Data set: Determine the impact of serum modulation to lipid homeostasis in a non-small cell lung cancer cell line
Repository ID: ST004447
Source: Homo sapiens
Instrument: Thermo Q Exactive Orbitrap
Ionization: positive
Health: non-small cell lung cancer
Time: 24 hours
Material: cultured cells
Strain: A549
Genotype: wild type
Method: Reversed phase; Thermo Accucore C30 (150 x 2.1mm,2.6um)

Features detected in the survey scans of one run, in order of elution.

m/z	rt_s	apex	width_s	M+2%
809.623	1124	2.9e5	22	-
804.581	1124	1.7e5	6	-
706.538	1124	1.5e5	6	-
765.641	1125	1.0e6	19	-
793.568	1125	6.3e5	13	-
747.637	1125	5.6e5	14	-
792.565	1125	3.8e5	10	-
744.206	1125	3.2e5	7	-
798.583	1125	3.1e5	13	-
712.607	1125	2.0e5	7	-
845.726	1125	1.9e5	8	-
605.550	1125	1.9e5	9	-
708.510	1125	1.4e5	12	-
738.624	1125	9.8e5	7	-
540.534	1125	4.8e5	7	-
835.692	1125	4.4e5	12	-
807.615	1125	3.1e5	13	-
800.592	1125	2.4e5	12	-
454.337	1125	1.5e5	24	-
607.391	1125	1.4e5	5	-
521.503	1126	9.1e5	22	-
795.573	1126	8.5e5	11	-
803.602	1126	3.3e5	5	99
828.641	1126	3.0e5	7	-
802.599	1126	2.8e5	9	-
703.214	1126	2.0e5	72	-
837.699	1126	1.9e5	14	-
712.338	1126	1.9e5	5	-
594.160	1126	1.7e5	10	-
343.295	1126	1.5e5	72	-
764.561	1126	2.6e5	6	-
793.603	1126	2.3e5	9	-
843.718	1126	2.0e5	14	-
827.566	1126	1.8e5	3	-
808.619	1127	3.0e5	23	-
841.711	1127	1.9e5	14	-
852.632	1127	1.7e5	7	-
371.326	1127	1.3e5	8	-
338.217	1128	1.5e5	24	-
341.100	1128	1.3e5	7	-
811.591	1128	7.3e5	10	-
761.612	1128	4.5e5	4	-
825.639	1128	2.0e5	8	-
540.503	1129	8.8e5	6	-
851.629	1129	3.8e5	7	-
288.257	1129	2.9e5	5	-
554.533	1129	1.3e5	5	-
332.320	1129	5.6e5	5	-
596.469	1129	2.7e5	5	-
559.517	1129	2.0e5	6	-
812.540	1129	1.6e5	14	-
526.501	1129	1.3e5	6	-
574.533	1129	1.1e5	4	-
685.435	1130	1.4e5	13	-
419.315	1130	1.4e5	5	-
348.201	1130	1.2e5	9	-
1056.273	1130	2.6e5	10	-
686.556	1130	1.9e5	14	-
1057.274	1131	2.9e5	10	59
810.654	1132	4.0e5	18	-
630.192	1132	1.7e5	16	-
360.323	1132	1.5e5	7	-
267.171	1132	1.3e5	19	-
556.172	1132	1.5e5	12	-
869.654	1132	1.5e5	5	-
491.456	1133	1.1e5	3	-
755.570	1133	1.1e6	9	33
868.652	1133	1.6e5	5	-
612.163	1133	1.2e5	8	-
748.526	1134	4.2e5	7	-
767.648	1134	3.5e5	10	-
759.622	1134	3.2e5	7	-
774.544	1134	2.5e5	5	-
769.654	1134	1.2e5	6	-
763.634	1134	7.1e5	7	-
741.594	1134	6.9e5	7	-
739.587	1134	6.3e5	7	-
752.598	1134	6.3e5	10	-
756.554	1134	3.7e5	7	-
553.368	1134	3.1e5	7	-
879.688	1135	1.4e5	7	-
753.601	1136	5.0e5	9	-
750.591	1136	4.1e5	10	-
540.534	1136	2.7e5	5	-
796.581	1136	7.0e5	22	-
671.584	1136	3.7e5	7	-
661.550	1136	3.2e5	6	-
560.470	1136	2.4e5	7	-
669.576	1136	2.3e5	6	-
835.602	1136	2.0e5	18	-
677.604	1136	1.6e5	6	-
723.590	1137	8.2e5	6	-
798.539	1137	7.6e5	6	-
830.673	1137	7.4e5	29	-
782.626	1137	7.0e5	11	-
741.651	1137	6.1e5	7	95
816.668	1137	4.7e5	13	-
673.591	1137	4.1e5	7	83
687.566	1137	4.0e5	7	-
811.631	1137	2.6e5	11	-
429.088	1137	2.5e5	21	-
749.678	1137	2.5e5	7	-
797.675	1137	2.1e5	6	-
725.162	1137	1.9e5	6	-
799.682	1137	1.6e5	6	-
535.501	1137	1.5e5	15	-
745.663	1137	6.4e5	6	60
799.591	1137	5.0e5	11	-
812.654	1137	4.0e5	11	-
822.598	1137	2.8e5	10	-
855.689	1137	2.8e5	22	-
853.681	1137	2.6e5	10	-
820.681	1137	2.5e5	12	-
635.539	1137	1.3e5	4	-
415.036	1137	1.2e5	3	-
737.638	1138	6.9e5	6	66
740.558	1138	6.5e5	15	-
813.658	1138	5.1e5	12	-
801.551	1138	3.1e5	7	-
503.107	1138	2.7e5	9	-
849.666	1138	1.4e5	6	-
704.210	1138	1.3e5	14	-
807.639	1138	8.1e5	11	-
825.606	1138	2.7e5	11	59
417.729	1138	1.4e5	9	-
750.611	1139	1.0e6	4	-
842.644	1139	7.8e5	11	-
817.672	1139	7.5e5	12	76
692.691	1139	2.0e5	9	-
851.674	1139	1.9e5	9	-
706.537	1139	1.4e5	6	-
338.144	1139	1.3e5	6	-
730.532	1139	1.2e5	6	-
782.643	1140	1.0e6	9	-
792.587	1140	8.5e5	10	-
815.664	1140	7.3e5	11	-
814.660	1140	3.8e5	13	-
821.684	1140	3.0e5	13	-
837.677	1140	3.0e5	10	-
857.694	1140	2.5e5	10	-
856.691	1140	1.8e5	22	-
854.686	1140	1.7e5	11	-
359.028	1140	1.3e5	6	-
823.631	1140	7.2e5	10	-
784.652	1140	5.6e5	8	-
785.654	1140	5.4e5	6	56
769.582	1140	2.0e5	4	-
859.701	1140	2.0e5	7	-
839.684	1140	1.9e5	9	-
782.545	1140	1.8e5	6	-
996.306	1140	1.3e5	3	-
833.663	1141	1.7e5	6	-
360.323	1141	1.5e5	6	-
758.569	1141	7.4e5	8	-
754.535	1141	1.8e5	5	-
686.559	1141	1.7e5	5	-
572.326	1141	1.5e5	24	-
589.566	1142	1.1e6	6	-
774.617	1142	8.2e5	5	-
591.534	1142	1.7e5	5	-
689.572	1142	1.7e5	10	-
299.200	1142	1.3e5	6	-
770.569	1142	1.1e6	10	21
735.563	1142	6.7e5	7	-
477.477	1142	3.4e5	32	-
905.352	1142	3.3e5	5	-
652.660	1142	3.0e5	7	-
1197.629	1142	2.2e5	5	-
898.250	1142	2.2e5	5	-
537.165	1142	1.8e5	47	-
817.589	1142	1.7e5	11	-
712.339	1142	1.4e5	5	-
838.680	1142	1.3e5	6	-
882.276	1143	6.4e5	5	-
798.619	1143	4.8e5	10	-
920.352	1143	4.1e5	5	-
824.635	1143	3.8e5	9	-
835.670	1143	2.9e5	10	-
746.509	1143	2.7e5	4	-
565.539	1143	1.7e5	15	-
676.528	1143	1.7e5	4	-
315.195	1143	1.5e5	6	-
338.180	1143	1.4e5	22	-
709.566	1144	8.0e5	7	-
727.628	1144	2.6e5	5	-
741.584	1144	2.2e5	5	-
739.576	1144	2.1e5	5	-
846.636	1144	1.5e5	11	-
710.570	1144	9.4e5	7	-
561.524	1144	7.7e5	7	-
721.606	1144	4.6e5	4	-
727.534	1144	4.6e5	6	-
742.573	1144	3.5e5	15	-
773.580	1144	3.3e5	7	-
809.655	1144	2.5e5	5	-
725.621	1144	2.4e5	5	-
605.622	1144	2.1e5	5	-
730.566	1145	1.1e6	8	-
750.541	1145	5.3e5	7	-
816.588	1145	2.3e5	11	-
